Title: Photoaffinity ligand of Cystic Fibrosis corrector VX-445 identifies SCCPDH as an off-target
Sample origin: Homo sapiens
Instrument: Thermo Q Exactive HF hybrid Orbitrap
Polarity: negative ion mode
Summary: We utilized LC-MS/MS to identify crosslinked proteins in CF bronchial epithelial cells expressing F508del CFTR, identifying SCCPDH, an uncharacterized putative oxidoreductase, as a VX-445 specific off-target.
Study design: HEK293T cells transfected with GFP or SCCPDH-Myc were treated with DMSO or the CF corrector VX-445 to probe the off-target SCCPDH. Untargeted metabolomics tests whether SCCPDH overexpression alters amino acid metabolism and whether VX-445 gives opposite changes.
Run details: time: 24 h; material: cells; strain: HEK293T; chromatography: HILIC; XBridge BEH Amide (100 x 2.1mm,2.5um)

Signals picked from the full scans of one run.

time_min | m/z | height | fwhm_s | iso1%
4.89 | 162.998 | 2.6e4 | 20 | -
4.90 | 179.056 | 5.2e4 | 9 | -
4.90 | 278.055 | 2.6e4 | 4 | -
4.90 | 143.045 | 8.6e4 | 5 | -
4.90 | 308.097 | 3.9e4 | 6 | -
4.90 | 233.078 | 9.5e4 | 5 | -
4.91 | 296.074 | 1.4e5 | 5 | -
4.92 | 154.062 | 1.0e5 | 4 | -
4.92 | 242.078 | 4.4e4 | 12 | -
4.94 | 423.008 | 2.8e4 | 42 | -
4.95 | 219.070 | 4.9e4 | 5 | -
4.95 | 198.074 | 2.8e4 | 5 | -
4.95 | 106.041 | 6.3e4 | 1 | -
4.95 | 131.090 | 3.4e4 | 7 | -
4.97 | 408.126 | 3.5e4 | 4 | -
4.99 | 231.999 | 3.3e4 | 4 | -
4.99 | 393.053 | 6.6e4 | 6 | -
4.99 | 252.994 | 3.9e4 | 9 | -
5.00 | 156.030 | 8.2e4 | 6 | -
5.00 | 188.981 | 3.6e4 | 13 | -
5.00 | 114.019 | 1.5e5 | 6 | -
5.00 | 242.028 | 6.6e4 | 7 | -
5.00 | 334.998 | 2.9e4 | 23 | -
5.01 | 273.966 | 8.3e4 | 6 | 11
5.01 | 568.102 | 6.7e4 | 4 | -
5.01 | 175.037 | 5.4e4 | 5 | -
5.01 | 132.030 | 3.6e4 | 6 | -
5.01 | 371.071 | 2.6e5 | 5 | 16
5.01 | 268.964 | 8.4e4 | 6 | -
5.01 | 115.003 | 6.7e4 | 7 | -
5.01 | 349.089 | 5.8e4 | 4 | -
5.01 | 220.988 | 5.7e4 | 6 | -
5.01 | 399.010 | 3.1e4 | 8 | -
5.01 | 112.040 | 9.5e4 | 6 | -
5.02 | 415.035 | 2.5e4 | 8 | -
5.03 | 174.044 | 8.0e4 | 4 | -
5.03 | 109.040 | 2.7e4 | 47 | -
5.04 | 264.010 | 7.5e4 | 8 | -
5.04 | 259.018 | 3.1e4 | 8 | -
5.04 | 139.051 | 2.5e4 | 7 | -
5.06 | 197.808 | 8.4e4 | 1 | -
5.06 | 195.811 | 6.4e4 | 1 | -
5.06 | 199.805 | 4.5e4 | 2 | -
5.09 | 243.062 | 1.0e5 | 5 | -
5.09 | 325.066 | 5.1e4 | 3 | -
5.10 | 116.928 | 1.2e5 | 6 | -
5.10 | 129.019 | 3.0e4 | 12 | -
5.11 | 347.047 | 4.6e4 | 7 | -
5.11 | 227.960 | 5.8e4 | 5 | -
5.11 | 106.041 | 5.5e4 | 1 | -
5.12 | 280.104 | 6.6e4 | 5 | 16
5.12 | 288.877 | 3.6e4 | 4 | -
5.12 | 290.874 | 3.6e4 | 4 | -
5.12 | 132.867 | 2.2e5 | 13 | -
5.12 | 136.862 | 5.9e4 | 12 | -
5.12 | 101.024 | 3.1e4 | 16 | -
5.13 | 134.864 | 1.3e5 | 13 | -
5.13 | 129.032 | 2.5e4 | 5 | -
5.13 | 308.099 | 1.9e5 | 7 | 12
5.13 | 257.078 | 1.2e5 | 4 | -
5.13 | 430.085 | 7.4e4 | 4 | 20
5.13 | 134.865 | 7.3e4 | 13 | -
5.13 | 255.905 | 3.2e4 | 6 | -
5.14 | 213.013 | 8.0e4 | 7 | -
5.14 | 247.994 | 3.1e4 | 5 | -
5.14 | 581.110 | 2.9e4 | 4 | -
5.14 | 196.022 | 1.6e5 | 8 | -
5.15 | 253.908 | 5.7e4 | 6 | -
5.15 | 187.991 | 2.6e4 | 7 | -
5.16 | 162.839 | 1.1e5 | 9 | -
5.17 | 160.841 | 1.2e5 | 10 | -
5.17 | 185.994 | 7.6e4 | 7 | -
5.17 | 164.836 | 3.6e4 | 9 | -
5.22 | 242.052 | 5.7e4 | 5 | -
5.22 | 157.011 | 2.6e4 | 7 | -
5.22 | 187.037 | 8.3e4 | 12 | -
5.22 | 189.035 | 3.1e4 | 6 | -
5.22 | 146.965 | 3.1e4 | 5 | -
5.23 | 116.928 | 1.4e5 | 8 | -
5.23 | 276.018 | 4.7e4 | 5 | -
5.23 | 350.072 | 3.3e4 | 4 | -
5.23 | 102.957 | 3.1e4 | 5 | -
5.24 | 119.034 | 3.1e4 | 6 | -
5.24 | 363.108 | 2.8e4 | 4 | -
5.24 | 351.009 | 2.8e4 | 27 | -
5.25 | 198.074 | 6.8e4 | 6 | -
5.25 | 282.085 | 1.5e5 | 5 | -
5.25 | 231.023 | 5.0e4 | 2 | -
5.25 | 293.049 | 4.5e4 | 5 | -
5.26 | 104.035 | 2.7e4 | 2 | -
5.26 | 326.110 | 1.7e5 | 2 | 13
5.26 | 147.049 | 9.2e4 | 3 | 19
5.26 | 116.035 | 8.7e4 | 3 | -
5.26 | 315.081 | 3.2e4 | 2 | -
5.27 | 214.033 | 1.0e5 | 3 | -
5.27 | 98.025 | 6.1e4 | 3 | -
5.27 | 107.025 | 3.7e4 | 17 | -
5.27 | 74.025 | 3.6e4 | 3 | -
5.27 | 151.061 | 1.4e5 | 6 | -
5.27 | 269.088 | 1.1e5 | 2 | -
5.27 | 197.066 | 9.1e4 | 6 | -
5.28 | 179.056 | 2.5e5 | 5 | 7
5.28 | 225.061 | 6.5e4 | 5 | -
5.28 | 310.151 | 5.4e4 | 2 | 15
5.28 | 161.045 | 3.0e4 | 6 | -
5.28 | 208.072 | 2.7e4 | 3 | -
5.28 | 71.014 | 4.0e4 | 6 | -
5.28 | 113.024 | 2.9e4 | 6 | -
5.29 | 230.007 | 1.0e5 | 4 | -
5.29 | 397.930 | 3.6e4 | 3 | -
5.29 | 214.049 | 5.4e4 | 3 | 15
5.29 | 481.892 | 4.3e4 | 3 | -
5.29 | 565.854 | 3.5e4 | 3 | -
5.31 | 616.755 | 2.8e4 | 3 | -
5.31 | 649.816 | 2.5e4 | 3 | -
5.32 | 129.962 | 1.6e5 | 2 | -
5.36 | 1014.554 | 2.6e4 | 8 | -
5.37 | 761.670 | 5.2e4 | 8 | 43
5.37 | 759.173 | 4.3e4 | 5 | -
5.38 | 804.649 | 1.1e5 | 6 | 17
5.38 | 720.687 | 1.0e5 | 6 | -
5.38 | 972.573 | 7.1e4 | 8 | 23
5.38 | 760.173 | 5.9e4 | 7 | -
5.38 | 801.155 | 4.7e4 | 9 | -
5.38 | 384.840 | 1.2e5 | 5 | -
5.39 | 297.886 | 1.9e5 | 6 | -
5.39 | 467.806 | 6.5e4 | 4 | -
5.39 | 1012.058 | 4.7e4 | 6 | -
5.39 | 846.631 | 2.8e4 | 5 | -
5.39 | 803.652 | 1.0e5 | 7 | -
5.39 | 635.731 | 5.3e4 | 6 | -
5.39 | 172.985 | 3.3e4 | 9 | -
5.39 | 930.593 | 3.1e4 | 7 | -
5.40 | 970.574 | 2.3e5 | 8 | 40
5.40 | 804.152 | 2.5e4 | 2 | -
5.40 | 843.633 | 2.5e5 | 8 | 69
5.40 | 468.801 | 1.3e5 | 4 | -
5.40 | 843.135 | 6.4e4 | 5 | -
5.40 | 928.096 | 5.6e4 | 8 | 88
5.40 | 1013.057 | 4.8e4 | 3 | 130
5.40 | 927.595 | 2.1e5 | 7 | 66
5.40 | 552.763 | 1.4e5 | 5 | -
5.40 | 760.671 | 1.3e5 | 8 | -
5.40 | 1011.556 | 1.2e5 | 8 | -
5.40 | 888.611 | 1.2e5 | 6 | 18
5.40 | 970.077 | 6.5e4 | 6 | -
5.40 | 969.077 | 3.6e4 | 4 | -
5.40 | 74.222 | 2.6e4 | 5 | -
5.41 | 968.576 | 2.3e5 | 7 | 80
5.41 | 214.919 | 2.2e5 | 6 | -
5.41 | 465.809 | 1.9e5 | 5 | -
5.41 | 758.672 | 1.6e5 | 7 | -
5.41 | 926.596 | 1.3e5 | 7 | -
5.41 | 887.613 | 1.2e5 | 7 | -
5.41 | 886.115 | 7.0e4 | 8 | 70
5.41 | 674.710 | 5.0e4 | 7 | -
5.41 | 1011.058 | 2.9e4 | 6 | -
5.41 | 70.306 | 2.9e4 | 4 | -
5.41 | 1012.555 | 1.3e5 | 7 | -
5.41 | 636.725 | 1.0e5 | 5 | -
5.41 | 1010.557 | 7.3e4 | 7 | -
5.41 | 383.845 | 5.8e4 | 6 | -
5.41 | 675.709 | 5.2e4 | 4 | 51
5.41 | 717.193 | 4.7e4 | 3 | -
5.42 | 842.634 | 1.6e5 | 8 | -
5.42 | 844.135 | 5.6e4 | 8 | 82
5.42 | 971.076 | 4.4e4 | 7 | 53
5.42 | 927.097 | 3.7e4 | 7 | -
5.42 | 761.172 | 3.4e4 | 4 | -
5.42 | 1014.056 | 3.2e4 | 2 | -
5.42 | 930.095 | 3.2e4 | 4 | -
5.42 | 384.846 | 2.6e4 | 3 | -
5.42 | 759.671 | 2.1e5 | 8 | -
5.42 | 802.154 | 6.7e4 | 7 | 71
5.42 | 719.691 | 5.6e4 | 7 | -
5.43 | 885.116 | 5.4e4 | 6 | -
5.43 | 718.192 | 4.1e4 | 6 | -
5.47 | 112.985 | 1.9e5 | 1 | -
5.47 | 793.665 | 2.7e4 | 3 | -
5.48 | 232.005 | 1.3e5 | 6 | -
5.48 | 835.646 | 2.9e4 | 7 | -
5.50 | 567.852 | 2.5e4 | 4 | -
5.50 | 616.755 | 3.5e4 | 5 | -
5.50 | 399.928 | 3.3e4 | 6 | -
5.50 | 700.717 | 3.0e4 | 5 | -
5.50 | 483.890 | 2.8e4 | 4 | -
5.51 | 289.102 | 1.7e5 | 4 | -
5.52 | 333.092 | 6.9e4 | 4 | 23
5.53 | 364.870 | 5.8e4 | 6 | -
5.53 | 532.793 | 4.9e4 | 6 | 9
5.53 | 448.832 | 4.6e4 | 6 | -
5.53 | 290.105 | 2.5e4 | 4 | -
5.54 | 328.108 | 4.1e4 | 6 | 12
5.54 | 216.031 | 3.7e4 | 4 | -
5.54 | 152.986 | 5.6e4 | 4 | -
5.55 | 280.909 | 5.3e4 | 6 | -
5.55 | 196.947 | 2.7e4 | 6 | -
5.57 | 167.020 | 1.5e5 | 4 | 5
5.58 | 208.073 | 2.5e4 | 24 | -
5.59 | 269.088 | 1.8e5 | 2 | 8
5.59 | 310.115 | 2.5e4 | 6 | -
5.60 | 299.121 | 2.5e4 | 4 | -
5.60 | 128.035 | 7.5e4 | 7 | -
5.60 | 469.283 | 2.5e4 | 4 | -
5.61 | 217.083 | 2.8e5 | 4 | 8
5.61 | 187.072 | 1.7e5 | 4 | 8
5.61 | 203.067 | 7.2e4 | 4 | -
5.61 | 351.069 | 2.5e4 | 4 | -
5.62 | 173.056 | 5.8e4 | 4 | -
5.62 | 187.108 | 5.0e4 | 4 | -
5.62 | 175.035 | 2.1e5 | 4 | 6
5.62 | 147.029 | 4.8e4 | 4 | -
5.62 | 185.006 | 2.7e4 | 3 | -
5.63 | 132.029 | 2.1e5 | 3 | 6
5.63 | 285.073 | 1.4e5 | 4 | 17
5.63 | 206.103 | 1.3e5 | 4 | 9
5.63 | 385.322 | 7.4e4 | 3 | 19
5.63 | 555.484 | 6.8e4 | 3 | 21
5.63 | 101.024 | 5.2e4 | 7 | -
5.63 | 146.082 | 5.1e4 | 4 | -
5.63 | 275.089 | 4.3e4 | 4 | -
5.63 | 105.019 | 3.0e4 | 4 | -
5.63 | 214.153 | 2.6e4 | 4 | -
5.63 | 378.098 | 2.5e4 | 4 | -
5.63 | 473.245 | 4.5e4 | 4 | 25
5.63 | 440.133 | 4.1e4 | 4 | -
5.63 | 138.970 | 3.3e4 | 2 | -
5.63 | 88.040 | 3.3e4 | 4 | -
5.63 | 243.062 | 3.2e4 | 3 | -
5.63 | 173.009 | 2.8e4 | 3 | -
5.63 | 154.965 | 2.8e4 | 3 | -
5.63 | 382.101 | 2.7e4 | 4 | -
5.64 | 92.996 | 7.2e4 | 24 | -
5.64 | 128.959 | 1.4e5 | 9 | -
5.64 | 302.100 | 9.3e4 | 3 | 11
5.64 | 202.997 | 3.4e4 | 4 | -
5.64 | 197.149 | 3.3e4 | 3 | -
5.64 | 283.148 | 2.6e4 | 6 | -
5.66 | 106.041 | 1.4e5 | 1 | -
5.67 | 320.063 | 4.7e4 | 6 | -
5.67 | 119.034 | 3.5e4 | 24 | -
5.67 | 325.066 | 2.8e4 | 5 | -
5.68 | 341.004 | 3.3e4 | 30 | -
5.68 | 226.995 | 2.9e4 | 26 | -
5.68 | 269.088 | 1.9e5 | 11 | 10
5.68 | 96.970 | 4.9e4 | 20 | -
5.69 | 180.059 | 2.8e4 | 20 | -
5.70 | 293.049 | 4.9e4 | 17 | -
5.70 | 134.864 | 4.6e4 | 14 | -
5.70 | 192.928 | 2.8e4 | 12 | -
5.71 | 71.014 | 6.4e4 | 20 | -
5.71 | 132.867 | 8.2e4 | 14 | -
5.72 | 104.025 | 2.5e4 | 34 | -
5.73 | 190.928 | 6.0e4 | 13 | -
5.73 | 161.045 | 4.6e4 | 20 | -
5.73 | 134.865 | 2.9e4 | 14 | -
5.74 | 225.062 | 1.3e5 | 19 | -
5.74 | 143.034 | 3.2e4 | 19 | -
5.75 | 102.957 | 3.8e4 | 12 | -
5.76 | 146.938 | 3.9e4 | 13 | -
5.77 | 215.033 | 2.7e5 | 16 | -
5.77 | 289.102 | 8.7e4 | 6 | -
5.77 | 333.092 | 3.7e4 | 6 | -
5.79 | 263.097 | 2.8e4 | 9 | -
5.82 | 217.030 | 9.1e4 | 16 | -
5.82 | 174.956 | 4.3e4 | 14 | -
5.86 | 242.052 | 4.0e4 | 15 | -
5.87 | 144.991 | 3.7e4 | 25 | -
5.87 | 273.017 | 3.3e4 | 24 | -
5.87 | 351.009 | 2.6e4 | 29 | -
5.88 | 188.998 | 2.6e4 | 29 | -
5.89 | 152.996 | 2.6e4 | 24 | -
5.89 | 94.995 | 4.2e4 | 24 | -
5.89 | 170.987 | 3.4e4 | 26 | -
5.89 | 130.992 | 2.9e4 | 27 | -
5.90 | 99.926 | 2.7e4 | 11 | -
5.90 | 171.946 | 2.9e4 | 8 | -
5.91 | 231.932 | 8.2e4 | 7 | -
5.91 | 264.028 | 5.0e4 | 4 | 14
5.91 | 238.025 | 3.8e4 | 4 | -
5.91 | 357.089 | 2.6e4 | 6 | -
5.91 | 117.928 | 2.6e4 | 10 | -
5.91 | 116.928 | 1.9e5 | 19 | -
5.91 | 399.097 | 6.2e4 | 3 | 23
5.91 | 241.010 | 3.4e4 | 24 | -
5.91 | 84.009 | 2.9e4 | 21 | -
5.91 | 308.998 | 2.9e4 | 29 | -
5.91 | 176.998 | 2.7e4 | 24 | -
5.92 | 360.130 | 9.9e4 | 3 | 16
5.92 | 265.044 | 4.3e4 | 3 | -
5.92 | 259.001 | 4.0e4 | 26 | -
5.92 | 291.007 | 3.9e4 | 26 | -
5.92 | 146.965 | 3.2e4 | 8 | -
5.92 | 586.180 | 2.6e4 | 3 | 29
5.92 | 209.004 | 2.7e4 | 24 | -
5.93 | 323.014 | 3.4e4 | 28 | -
5.93 | 100.933 | 1.1e5 | 24 | -
5.93 | 451.110 | 4.2e4 | 3 | 31
5.93 | 405.105 | 3.8e4 | 3 | -
5.93 | 519.098 | 3.6e4 | 3 | 28
5.93 | 373.010 | 3.0e4 | 31 | -
5.93 | 109.040 | 2.9e4 | 35 | -
5.93 | 355.020 | 2.8e4 | 28 | -
5.93 | 316.042 | 1.5e5 | 4 | 13
5.93 | 129.975 | 4.3e4 | 3 | -
5.94 | 157.011 | 4.8e4 | 3 | -
5.94 | 587.086 | 3.1e4 | 2 | -
5.94 | 270.036 | 2.8e4 | 3 | -
5.94 | 184.059 | 8.3e4 | 1 | -
5.94 | 338.024 | 2.7e4 | 3 | -
5.94 | 304.186 | 2.6e4 | 2 | -
5.95 | 384.029 | 1.4e5 | 3 | 16
5.95 | 406.011 | 2.7e4 | 2 | 30
5.95 | 452.017 | 1.0e5 | 3 | 22
5.95 | 520.004 | 7.6e4 | 3 | 27
5.96 | 192.109 | 1.0e5 | 7 | -
5.96 | 184.059 | 9.2e4 | 6 | -
5.96 | 587.992 | 7.2e4 | 3 | 23
5.96 | 532.047 | 2.7e4 | 6 | -
5.96 | 655.980 | 5.9e4 | 3 | 19
5.96 | 791.956 | 3.6e4 | 3 | 23
5.96 | 659.973 | 2.7e4 | 4 | -
5.97 | 736.011 | 2.6e4 | 5 | -
5.97 | 760.411 | 3.1e4 | 6 | -
5.97 | 727.961 | 2.6e4 | 3 | -
5.98 | 124.121 | 2.0e5 | 7 | -
5.98 | 723.968 | 5.7e4 | 3 | 21
5.98 | 668.023 | 2.7e4 | 5 | -
5.98 | 116.071 | 1.9e5 | 8 | -
5.98 | 730.443 | 3.3e4 | 4 | -
5.98 | 600.035 | 2.8e4 | 6 | -
5.99 | 726.417 | 3.1e4 | 4 | -
5.99 | 464.059 | 2.5e4 | 7 | -
5.99 | 124.121 | 2.3e5 | 2 | -
6.00 | 114.989 | 1.0e5 | 2 | -
6.00 | 794.405 | 3.0e4 | 4 | -
6.00 | 862.391 | 2.8e4 | 7 | -
6.00 | 1002.393 | 2.6e4 | 4 | -
6.00 | 998.367 | 2.5e4 | 6 | -
6.00 | 832.424 | 3.5e4 | 4 | -
6.00 | 896.386 | 3.4e4 | 3 | -
6.00 | 828.399 | 3.3e4 | 3 | -
6.00 | 866.418 | 3.1e4 | 4 | -
6.00 | 968.400 | 2.7e4 | 4 | -
6.01 | 798.431 | 3.9e4 | 4 | -
6.01 | 900.412 | 3.7e4 | 3 | -
6.01 | 320.034 | 2.6e4 | 8 | -
6.01 | 964.374 | 2.7e4 | 3 | -
6.01 | 396.072 | 2.5e4 | 8 | -
6.02 | 124.121 | 2.0e5 | 3 | -
6.02 | 764.437 | 3.5e4 | 5 | -
6.02 | 930.380 | 2.9e4 | 8 | -
6.02 | 124.007 | 2.8e5 | 2 | -
6.02 | 328.084 | 3.1e4 | 8 | -
6.03 | 974.831 | 2.7e4 | 2 | -
6.03 | 997.827 | 4.7e4 | 9 | -
6.03 | 934.406 | 3.6e4 | 4 | -
6.03 | 951.834 | 2.8e4 | 9 | -
6.04 | 1019.821 | 3.4e4 | 8 | -
6.05 | 1019.488 | 5.8e4 | 4 | -
6.05 | 951.500 | 5.8e4 | 7 | -
6.05 | 895.847 | 5.6e4 | 7 | -
6.05 | 929.841 | 5.7e4 | 8 | -
6.05 | 974.497 | 4.6e4 | 2 | -
6.06 | 929.172 | 3.1e4 | 5 | -
6.06 | 1042.818 | 2.7e4 | 4 | -
6.07 | 114.989 | 2.3e5 | 2 | -
6.07 | 962.831 | 1.9e5 | 11 | -
6.07 | 725.376 | 1.0e5 | 11 | -
6.07 | 895.346 | 9.9e4 | 10 | 16
6.07 | 895.880 | 4.2e4 | 9 | -
6.09 | 963.868 | 3.9e4 | 7 | -
6.09 | 1031.822 | 3.3e4 | 6 | -
6.09 | 997.184 | 2.7e4 | 2 | -
6.09 | 963.366 | 8.8e4 | 9 | -
6.09 | 691.416 | 8.1e4 | 8 | -
6.09 | 623.394 | 4.4e4 | 3 | -
6.09 | 906.508 | 2.5e4 | 2 | -
6.10 | 963.333 | 7.0e4 | 11 | -
6.10 | 1042.483 | 4.5e4 | 7 | -
6.10 | 318.018 | 4.2e4 | 7 | -
6.10 | 112.975 | 3.8e4 | 2 | -
6.10 | 657.957 | 9.5e4 | 8 | -
6.10 | 861.853 | 6.5e4 | 11 | -
6.10 | 114.989 | 2.7e5 | 3 | -
6.10 | 622.893 | 1.4e5 | 12 | -
6.10 | 318.952 | 1.1e5 | 8 | -
6.10 | 386.940 | 1.1e5 | 8 | -
6.10 | 974.162 | 7.5e4 | 9 | -
6.10 | 997.895 | 4.1e4 | 9 | -
6.10 | 883.512 | 2.6e4 | 7 | -
6.11 | 827.391 | 1.3e5 | 9 | -
6.11 | 1030.819 | 1.2e5 | 10 | -
6.11 | 590.903 | 7.3e4 | 6 | -
6.11 | 793.899 | 5.3e4 | 6 | -
6.11 | 79.239 | 3.9e4 | 8 | -
6.12 | 996.825 | 2.6e5 | 10 | -
6.12 | 894.844 | 2.6e5 | 11 | -
6.12 | 395.957 | 1.2e5 | 12 | -
6.12 | 657.388 | 8.3e4 | 9 | -
